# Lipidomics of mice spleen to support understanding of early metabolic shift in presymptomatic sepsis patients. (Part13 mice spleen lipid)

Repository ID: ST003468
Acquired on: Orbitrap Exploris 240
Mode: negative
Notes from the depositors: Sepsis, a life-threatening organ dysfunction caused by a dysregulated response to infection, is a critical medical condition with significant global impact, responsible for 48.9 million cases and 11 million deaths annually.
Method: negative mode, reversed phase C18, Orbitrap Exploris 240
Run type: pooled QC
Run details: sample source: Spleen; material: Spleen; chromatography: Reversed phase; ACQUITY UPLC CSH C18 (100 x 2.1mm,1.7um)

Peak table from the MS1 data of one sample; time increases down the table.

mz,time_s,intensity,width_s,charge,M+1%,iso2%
785.093,161,8.6e5,4,1,64,-
787.066,161,6.3e5,5,1,67,58
795.964,161,5.1e5,4,1,71,105
805.993,161,5.0e5,5,1,62,85
833.073,161,4.7e5,4,1,57,52
734.095,161,3.5e5,5,1,61,46
707.076,161,3.0e5,4,1,72,81
843.967,161,3.0e5,5,1,45,39
465.304,161,9.4e5,5,1,31,-
207.837,163,3.4e5,24,-,-,-
205.840,163,3.1e5,24,-,-,-
206.973,164,2.0e6,26,-,-,-
757.072,166,3.8e5,4,1,63,47
641.107,166,2.8e5,5,1,52,41
547.092,167,5.4e5,5,1,40,-
659.999,168,1.8e6,6,1,52,97
680.057,168,1.5e6,5,1,58,36
663.995,168,6.1e5,6,1,44,23
445.085,168,4.9e5,5,1,34,24
571.111,168,2.8e5,5,1,44,66
219.845,170,5.6e5,24,-,-,-
729.995,171,3.1e5,3,1,54,71
745.049,173,2.9e6,11,-,-,-
738.014,173,2.2e6,10,-,-,-
747.046,173,1.8e6,11,-,-,-
771.992,173,8.2e5,8,-,-,-
769.994,173,7.6e5,8,-,-,-
740.013,173,4.4e5,3,-,-,-
795.032,173,4.3e5,3,-,-,-
775.105,173,7.5e5,9,1,74,-
1314.197,173,7.2e5,8,-,-,-
758.027,173,3.0e5,3,-,-,-
502.859,174,2.9e5,11,-,-,-
203.087,174,2.6e6,6,-,-,-
317.071,174,2.3e6,5,-,-,-
1276.223,174,2.2e6,8,-,-,-
203.074,174,9.2e5,5,-,-,-
685.152,174,8.2e5,5,-,-,-
201.071,174,6.6e5,5,-,-,-
710.078,174,6.3e5,6,-,-,-
